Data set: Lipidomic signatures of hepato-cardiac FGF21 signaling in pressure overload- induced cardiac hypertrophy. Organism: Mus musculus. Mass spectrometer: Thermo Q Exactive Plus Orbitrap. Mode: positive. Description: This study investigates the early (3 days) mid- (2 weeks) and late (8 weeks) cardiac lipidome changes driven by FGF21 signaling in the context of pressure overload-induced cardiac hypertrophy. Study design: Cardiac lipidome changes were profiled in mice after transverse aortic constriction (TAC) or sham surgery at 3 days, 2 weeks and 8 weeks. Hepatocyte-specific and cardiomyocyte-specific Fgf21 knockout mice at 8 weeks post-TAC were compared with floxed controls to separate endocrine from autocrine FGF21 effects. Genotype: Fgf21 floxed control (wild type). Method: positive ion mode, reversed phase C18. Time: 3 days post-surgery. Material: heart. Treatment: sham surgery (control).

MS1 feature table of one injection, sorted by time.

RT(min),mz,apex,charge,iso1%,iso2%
18.36,1253.208,7.0e4,-,-,-
18.39,219.138,8.1e4,-,-,-
18.39,436.285,7.4e4,-,-,-
18.41,193.122,1.0e5,-,-,-
18.42,425.491,2.2e5,-,-,-
18.42,486.306,7.4e4,-,-,-
18.45,723.531,1.5e5,-,-,-
18.46,578.390,8.0e4,-,-,-
18.46,160.086,7.9e4,-,-,-
18.48,486.356,3.5e5,-,-,-
18.48,1211.162,1.2e5,1,95,-
18.48,475.289,6.9e4,-,-,-
18.50,590.426,1.5e5,-,-,-
18.50,496.421,1.2e5,-,-,-
18.50,576.375,9.7e4,-,-,-
18.52,396.456,1.0e5,-,-,-
18.52,250.144,7.5e4,-,-,-
18.54,504.353,1.9e5,-,-,-
18.54,486.343,1.2e5,-,-,-
18.54,532.348,1.1e5,-,-,-
18.54,374.290,8.9e4,-,-,-
18.54,526.293,8.5e4,-,-,-
18.54,500.359,7.4e4,-,-,-
18.55,704.516,1.9e5,-,-,-
18.57,492.405,1.3e5,-,-,-
18.57,195.138,1.1e5,-,-,-
18.57,278.175,7.4e4,-,-,-
18.58,472.327,1.2e5,-,-,-
18.58,458.341,8.9e4,-,-,-
18.59,472.291,7.3e4,-,-,-
18.61,168.102,1.4e5,-,-,-
18.61,400.306,8.9e4,-,-,-
18.61,506.420,7.0e4,-,-,-
18.62,440.358,3.9e5,-,-,-
18.62,616.463,3.3e5,-,-,-
18.62,752.566,3.1e5,-,-,-
18.62,378.248,1.8e5,-,-,-
18.62,612.557,8.5e4,-,-,-
18.62,455.388,8.4e4,-,-,-
18.62,234.149,7.8e4,-,-,-
18.63,766.581,2.3e5,-,-,-
18.63,450.358,1.2e5,-,-,-
18.65,572.437,3.7e5,-,-,-
18.65,238.212,2.4e5,-,-,-
18.65,372.274,1.7e5,-,-,-
18.65,181.122,8.6e4,-,-,-
18.65,658.511,8.0e4,-,-,-
18.65,260.149,7.1e4,-,-,-
18.66,473.377,3.2e5,-,-,-
18.66,432.295,3.2e5,-,-,-
18.66,490.337,2.1e5,1,28,-
18.66,546.400,2.1e5,1,26,-
18.66,376.269,2.1e5,-,-,-
18.66,502.337,1.9e5,-,-,-
18.66,430.280,1.7e5,-,-,-
18.66,570.458,1.7e5,-,-,-
18.66,488.358,1.3e5,-,-,-
18.66,526.293,1.1e5,-,-,-
18.66,546.364,1.1e5,-,-,-
18.66,529.414,1.0e5,-,-,-
18.66,187.105,7.9e4,-,-,-
18.66,476.358,7.5e4,-,-,-
18.66,480.317,7.3e4,-,-,-
18.67,404.300,1.5e5,-,-,-
18.67,416.215,9.3e4,-,-,-
18.67,584.474,8.7e4,-,-,-
18.67,422.384,8.1e4,-,-,-
18.69,153.091,1.3e5,-,-,-
18.69,372.347,9.0e4,-,-,-
18.69,244.191,8.7e4,-,-,-
18.69,408.253,7.8e4,-,-,-
18.70,362.253,2.3e5,-,-,-
18.70,573.440,1.1e5,-,-,-
18.70,187.144,7.9e4,-,-,-
18.70,540.535,7.7e4,-,-,-
18.72,502.374,1.6e5,-,-,-
18.72,530.443,1.5e5,-,-,-
18.72,614.484,1.2e5,-,-,-
18.72,479.393,9.4e4,-,-,-
18.72,564.375,8.1e4,-,-,-
18.72,239.128,7.1e4,-,-,-
18.72,431.321,7.0e4,-,-,-
18.73,416.300,2.3e5,1,25,-
18.73,183.102,1.3e5,-,-,-
18.73,474.380,1.3e5,-,-,-
18.73,540.447,1.1e5,-,-,-
18.73,543.456,1.0e5,1,56,-
18.73,501.400,9.5e4,-,-,-
18.73,462.342,8.7e4,-,-,-
18.73,466.410,8.0e4,-,-,-
18.73,171.101,7.5e4,-,-,-
18.73,414.358,7.0e4,-,-,-
18.74,500.371,2.0e5,-,-,-
18.76,501.409,1.1e6,1,31,-
18.76,529.440,4.2e5,-,-,-
18.76,358.259,1.8e5,-,-,-
18.76,518.369,1.2e5,-,-,-
18.76,548.380,1.1e5,-,-,-
18.76,388.306,7.7e4,-,-,-
18.77,267.159,1.0e5,-,-,-
